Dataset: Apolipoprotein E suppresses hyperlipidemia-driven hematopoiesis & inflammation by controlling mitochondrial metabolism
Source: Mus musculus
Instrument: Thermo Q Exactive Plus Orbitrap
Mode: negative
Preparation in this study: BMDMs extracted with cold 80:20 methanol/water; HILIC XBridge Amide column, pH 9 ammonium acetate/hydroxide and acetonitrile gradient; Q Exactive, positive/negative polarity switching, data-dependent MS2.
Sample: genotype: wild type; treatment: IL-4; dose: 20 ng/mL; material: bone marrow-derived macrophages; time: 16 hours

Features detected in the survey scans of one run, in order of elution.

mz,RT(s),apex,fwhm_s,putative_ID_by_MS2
263.0348,401,1.3e6,10,
121.0315,402,3.3e6,22,
164.8394,404,9.9e6,12,
162.8428,404,7.2e6,15,
166.8358,404,4.9e6,8,
178.0513,406,3.3e6,8,C9H8NO3-
134.8949,407,1.1e7,7,
136.8920,407,3.7e6,7,
140.9943,407,2.4e6,10,
190.0547,407,1.6e6,8,
92.9281,409,2.3e6,45,
94.9252,409,1.5e6,24,
130.8895,409,1.4e6,21,
174.9646,411,3.6e6,14,
108.9021,411,1.9e6,12,
60.0172,412,2.8e6,14,
110.8992,412,1.4e6,40,
157.0370,414,1.8e6,17,C4H5N4O3-
94.9907,414,1.5e6,9,
61.9883,416,4.4e6,7,
94.9907,423,2.4e6,9,
70.9462,425,1.5e6,10,
94.9907,432,2.8e6,9,
94.9907,437,2.6e6,10,
72.9433,437,2.2e6,21,
70.9462,444,3.9e6,22,
164.0720,444,1.4e6,19,
61.9883,451,1.2e7,36,
89.0248,452,9.4e6,8,
72.9433,456,5.0e6,19,
70.9462,458,8.2e6,24,
117.0195,463,6.5e6,17,
132.8680,463,2.9e6,24,
94.9906,463,1.5e6,7,
72.9433,464,6.2e6,5,
89.0248,466,1.7e7,24,
61.9883,468,2.1e7,20,
94.9906,468,1.6e6,14,
164.0123,469,1.7e6,20,
72.9433,476,6.6e6,24,
89.0248,480,2.7e7,12,
70.9462,483,8.3e6,25,
61.9883,485,2.2e7,25,
134.8655,485,4.4e6,49,
159.0665,485,3.0e6,15,
136.8633,485,1.3e6,47,
132.8680,486,5.8e6,27,
108.9020,486,5.3e6,7,
132.0126,486,2.0e6,7,
164.0123,486,1.9e6,27,
130.8894,486,1.6e6,10,
128.8923,486,1.4e6,10,
89.0248,488,3.4e8,10,
187.0422,488,1.4e8,7,
128.0355,488,4.4e7,49,C5H6NO3-
186.0459,488,3.8e7,7,
125.0013,488,3.4e7,8,
221.0126,488,2.1e7,7,
218.1036,488,1.6e7,8,pantothenic acid; C9H17NO5 [M-H]-
117.0195,488,1.1e7,32,C4H5O4-
293.0338,488,8.8e6,7,
254.0804,488,6.2e6,7,
130.0511,488,4.8e6,12,
307.1127,488,3.9e6,7,
298.9901,488,3.5e6,7,
115.0209,488,3.0e6,8,
184.0731,488,2.6e6,7,
131.0351,488,1.9e6,32,
145.0508,488,1.7e6,22,C6H9O4-
163.8405,488,1.4e6,8,
165.0196,490,2.3e7,8,C8H5O4-
134.8949,490,1.9e7,10,
136.8919,490,5.9e6,8,
160.8423,490,4.9e6,8,
80.9752,490,4.7e6,12,
92.9281,490,4.6e6,13,
162.8394,490,4.4e6,8,
94.9252,490,3.1e6,13,
116.0354,490,3.0e6,22,
75.0090,490,2.7e6,29,
208.9348,490,2.4e6,10,
197.8082,490,2.0e6,8,
135.8950,490,2.0e6,8,
148.0440,490,1.9e6,15,
133.0505,490,1.8e6,8,
225.9995,490,1.7e6,7,
82.9723,490,1.6e6,10,
146.0461,490,1.6e6,10,
195.8111,490,1.4e6,8,
150.0232,490,1.3e6,7,
165.8375,490,1.3e6,8,
160.0618,491,9.8e6,8,
173.0822,491,3.1e6,10,
96.9875,491,2.0e6,31,
144.0668,491,2.0e6,12,C6H10NO3-
215.1290,491,1.4e6,8,
173.0044,491,1.4e6,13,
119.0351,493,8.7e6,10,
130.9574,493,3.1e6,12,
141.0171,493,1.5e6,7,
187.0375,493,1.5e6,10,
158.9393,493,1.3e6,5,
215.0331,495,2.4e7,10,
75.0090,495,2.8e6,23,
129.0559,495,1.4e6,33,
110.8992,496,6.9e7,8,
179.0564,496,8.6e6,25,
94.9906,496,5.2e6,16,
87.0091,496,2.8e6,30,
118.9309,499,2.0e6,18,
108.9021,503,9.9e7,18,
110.8992,503,7.8e7,11,
112.8965,503,1.8e7,18,
162.9572,503,6.6e6,20,
184.8319,503,4.4e6,18,
182.8348,503,4.2e6,16,
135.9211,503,2.0e6,18,
258.7644,503,1.7e6,18,
186.8291,503,1.6e6,16,
256.7674,503,1.3e6,18,
116.0718,504,9.2e6,7,C5H10NO2-
187.0017,504,3.3e6,18,
402.8340,504,3.3e6,11,
282.8091,504,2.5e6,15,
280.8119,504,2.2e6,13,
206.8792,504,1.7e6,15,
380.7867,504,1.6e6,13,
132.9466,506,8.8e7,15,
328.9011,506,1.1e7,10,
304.8565,506,6.1e6,11,
426.8784,506,5.1e6,10,
142.9754,506,3.5e6,16,
136.9418,506,1.9e6,15,
500.8106,506,1.4e6,11,
502.8080,506,1.3e6,11,
156.9911,508,1.8e8,13,
254.9682,508,1.2e7,12,
352.9456,508,1.2e7,12,
450.9227,508,5.1e6,10,
230.9236,508,5.1e6,13,
524.8549,508,2.2e6,10,
548.8989,508,1.9e6,10,
130.0875,509,5.3e6,25,C6H12NO2-
214.0490,509,4.9e6,10,
190.0045,509,3.4e6,12,
253.9995,509,1.6e6,15,
60.0171,509,1.5e6,18,
278.0440,509,1.4e6,10,
116.0719,511,2.0e7,11,C5H10NO2-
336.9715,511,7.0e6,7,
312.9269,511,4.4e6,7,
180.0669,511,4.0e6,11,
314.9242,511,1.8e6,5,
288.8824,511,1.5e6,7,
320.9976,513,1.4e7,5,
296.9530,513,8.6e6,5,
238.9942,513,7.9e6,7,
378.9565,513,6.9e6,5,
298.9502,513,3.1e6,5,
380.9534,513,2.6e6,5,
214.9498,513,2.6e6,7,
116.9726,514,1.4e8,11,
256.9345,514,9.5e6,8,
403.0010,514,8.4e6,7,
485.0038,514,6.4e6,7,
96.9221,514,5.9e6,7,
258.9314,514,5.5e6,8,
146.9832,514,5.2e6,7,
198.0750,514,5.0e6,11,
567.0083,514,3.6e6,7,
174.9313,514,3.6e6,8,
150.8868,514,3.3e6,7,
542.9619,514,3.2e6,5,
152.8839,514,3.1e6,7,
649.0123,514,2.9e6,7,
174.0306,514,2.7e6,8,
232.8900,514,2.3e6,5,
234.8870,514,2.2e6,5,
176.9284,514,2.1e6,8,
624.9685,514,1.8e6,5,
148.9802,514,1.5e6,7,
119.9471,514,1.5e6,7,
731.0167,514,1.3e6,7,
280.9790,516,4.4e7,13,
198.9758,516,2.3e7,13,
338.9380,516,1.1e7,8,
420.9411,516,7.9e6,8,
127.0014,516,6.8e6,8,
171.0278,516,5.3e6,18,
502.9439,516,4.9e6,8,
124.0075,516,4.6e6,5,C2H7NO3S [M-H]-
504.9408,516,3.4e6,10,
584.9481,516,3.3e6,8,
314.8932,516,2.9e6,7,
141.0107,516,2.9e6,8,
316.8904,516,2.6e6,7,
396.8967,516,2.1e6,7,
666.9524,516,2.0e6,8,
398.8937,516,1.5e6,7,
478.8996,516,1.4e6,7,
